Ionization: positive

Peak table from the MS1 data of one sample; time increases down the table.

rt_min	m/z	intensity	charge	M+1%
15.61	811.508	4.3e1	-	-
15.61	716.676	3.4e1	-	-
15.62	186.980	1.2e2	-	-
15.62	600.526	1.2e2	-	-
15.62	658.491	1.2e2	-	-
15.62	144.983	1.1e2	-	-
15.62	463.385	6.4e1	-	-
15.62	514.517	6.3e1	-	-
15.62	659.595	5.1e1	-	-
15.62	556.564	5.0e1	-	-
15.62	707.470	4.8e1	-	-
15.62	286.901	4.1e1	-	-
15.62	822.505	3.5e1	-	-
15.62	718.695	3.4e1	-	-
15.63	452.405	1.3e2	-	-
15.63	658.482	1.1e2	-	-
15.63	610.605	8.3e1	-	-
15.63	595.568	7.7e1	-	-
15.63	810.515	6.8e1	-	-
15.63	380.320	6.8e1	-	-
15.63	437.368	5.9e1	-	-
15.63	394.328	5.7e1	-	-
15.63	486.381	5.3e1	-	-
15.63	415.294	5.3e1	-	-
15.63	486.483	5.0e1	-	-
15.63	627.554	4.7e1	-	-
15.63	457.337	4.4e1	-	-
15.63	455.433	4.4e1	-	-
15.64	440.349	1.5e2	-	-
15.64	553.533	1.4e2	-	-
15.64	556.444	1.3e2	-	-
15.64	573.495	1.1e2	-	-
15.64	593.559	1.1e2	-	-
15.64	702.514	9.9e1	-	-
15.64	499.491	7.8e1	-	-
15.64	422.352	7.6e1	-	-
15.64	684.589	7.0e1	-	-
15.64	411.344	6.7e1	-	-
15.64	429.308	6.5e1	-	-
15.64	145.955	6.0e1	-	-
15.64	542.541	5.9e1	-	-
15.64	399.292	5.5e1	-	-
15.64	426.386	5.2e1	-	-
15.64	149.022	4.5e1	-	-
15.64	336.292	4.2e1	-	-
15.64	702.669	3.7e1	-	-
15.64	341.282	3.4e1	-	-
15.64	338.335	1.4e2	-	-
15.64	577.523	1.2e2	-	-
15.64	481.438	1.1e2	-	-
15.64	476.408	9.2e1	-	-
15.64	638.632	7.7e1	-	-
15.64	654.584	7.1e1	-	-
15.64	583.577	5.3e1	-	-
15.65	561.503	1.3e2	-	-
15.65	596.591	1.2e2	-	-
15.65	498.383	1.1e2	-	-
15.65	616.442	6.2e1	-	-
15.65	514.411	5.1e1	-	-
15.65	651.641	4.7e1	-	-
15.65	660.478	4.2e1	-	-
15.66	618.576	1.4e2	-	-
15.66	642.551	1.1e2	-	-
15.66	465.397	1.0e2	-	-
15.66	619.569	8.4e1	-	-
15.66	513.500	8.3e1	-	-
15.66	487.362	8.2e1	-	-
15.66	568.446	6.7e1	-	-
15.66	357.255	6.6e1	-	-
15.66	486.494	5.5e1	-	-
15.66	354.283	4.5e1	-	-
15.66	302.894	3.9e1	-	-
15.67	613.520	8.6e1	-	-
15.67	462.389	8.3e1	-	-
15.67	672.609	6.5e1	-	-
15.67	472.470	6.3e1	-	-
15.67	500.499	6.2e1	-	-
15.67	501.394	5.5e1	-	-
15.67	273.162	4.4e1	-	-
15.67	406.326	3.9e1	-	-
15.67	704.664	3.6e1	-	-
15.67	751.493	3.5e1	-	-
15.68	449.371	7.3e1	-	-
15.68	675.638	5.2e1	-	-
15.68	712.609	5.2e1	-	-
15.68	639.526	3.9e1	-	-
15.68	653.523	3.9e1	-	-
15.68	471.342	3.8e1	-	-
15.68	217.101	3.4e1	-	-
15.69	527.412	6.1e1	-	-
15.69	655.575	4.2e1	-	-
15.69	165.992	3.5e1	-	-
15.69	615.538	7.4e1	-	-
15.69	637.617	6.1e1	-	-
15.69	746.527	6.0e1	-	-
15.69	663.454	5.8e1	-	-
15.69	407.325	5.5e1	-	-
15.69	397.335	5.4e1	-	-
15.69	363.267	4.8e1	-	-
15.69	533.356	4.6e1	-	-
15.70	596.583	1.3e2	1	52
15.70	516.437	1.2e2	-	-
15.70	591.545	1.2e2	-	-
15.70	527.518	9.4e1	-	-
15.70	658.593	8.5e1	-	-
15.70	609.587	8.1e1	-	-
15.70	629.547	7.0e1	-	-
15.70	467.429	6.9e1	-	-
15.70	647.599	6.6e1	-	-
15.70	407.330	5.5e1	-	-
15.70	494.801	4.4e1	-	-
15.70	666.539	4.0e1	-	-
15.71	561.499	1.4e2	-	-
15.71	495.454	1.4e2	-	-
15.71	669.267	1.4e2	1	52
15.71	410.344	1.2e2	-	-
15.71	626.542	1.1e2	-	-
15.71	423.343	9.0e1	-	-
15.71	459.336	8.5e1	-	-
15.71	436.374	8.0e1	-	-
15.71	437.368	7.4e1	-	-
15.71	469.441	7.2e1	-	-
15.71	463.382	7.2e1	-	-
15.71	394.335	5.9e1	-	-
15.71	569.458	5.7e1	-	-
15.71	434.363	5.4e1	-	-
15.71	469.344	4.7e1	-	-
15.71	368.305	4.6e1	-	-
15.71	351.268	4.4e1	-	-
15.71	666.659	4.3e1	-	-
15.72	484.468	1.4e2	-	-
15.72	530.448	1.4e2	-	-
15.72	483.454	1.1e2	-	-
15.72	379.298	7.4e1	-	-
15.72	391.277	6.9e1	-	-
15.72	449.367	6.6e1	-	-
15.72	528.528	6.3e1	-	-
15.72	384.341	5.1e1	-	-
15.72	286.905	5.0e1	-	-
15.72	575.389	4.7e1	-	-
15.72	453.773	4.5e1	-	-
15.73	584.484	1.4e2	1	60
15.73	424.362	1.2e2	-	-
15.73	591.539	1.2e2	-	-
15.73	140.996	1.0e2	-	-
15.73	450.391	9.7e1	-	-
15.73	660.611	9.2e1	-	-
15.73	587.512	8.9e1	-	-
15.73	488.407	8.2e1	-	-
15.73	631.563	8.2e1	-	-
15.73	621.583	8.1e1	-	-
15.73	676.645	7.0e1	-	-
15.73	645.584	6.5e1	-	-
15.73	500.407	5.8e1	-	-
15.73	663.631	5.3e1	-	-
15.74	598.508	1.4e2	-	-
15.74	575.514	1.3e2	-	-
15.74	658.483	1.2e2	-	-
15.74	686.631	6.4e1	-	-
15.74	625.633	5.7e1	-	-
15.74	409.340	4.8e1	-	-
15.74	165.988	3.7e1	-	-
15.75	497.465	1.2e2	-	-
15.75	502.417	1.0e2	-	-
15.75	443.330	8.2e1	-	-
15.75	485.367	8.2e1	-	-
15.75	623.603	7.5e1	-	-
15.75	515.410	7.4e1	-	-
15.75	554.429	6.9e1	-	-
15.75	426.390	5.7e1	-	-
15.75	672.491	4.9e1	-	-
15.75	102.091	3.7e1	-	-
15.75	634.604	1.4e2	-	-
15.75	542.431	1.4e2	-	-
15.75	596.581	1.3e2	-	-
15.75	469.433	7.8e1	-	-
15.75	657.574	6.0e1	-	-
15.75	419.315	5.3e1	-	-
15.75	659.605	5.3e1	-	-
15.75	760.552	4.5e1	-	-
15.75	398.358	4.4e1	-	-
15.75	101.008	3.7e1	-	-
15.76	507.456	1.3e2	-	-
15.76	650.617	1.2e2	-	-
15.76	517.429	9.2e1	-	-
15.76	543.436	8.8e1	-	-
15.76	557.456	8.5e1	-	-
15.76	461.370	7.0e1	-	-
15.76	568.455	6.7e1	-	-
15.76	698.599	6.5e1	-	-
15.76	428.402	5.2e1	-	-
15.76	665.652	4.1e1	-	-
15.76	494.795	3.6e1	-	-
15.77	512.389	1.0e2	-	-
15.77	421.340	8.0e1	-	-
15.77	217.106	4.4e1	-	-
15.77	101.012	4.2e1	-	-
15.77	834.579	3.4e1	-	-
15.78	628.535	1.3e2	-	-
15.78	607.566	1.2e2	-	-
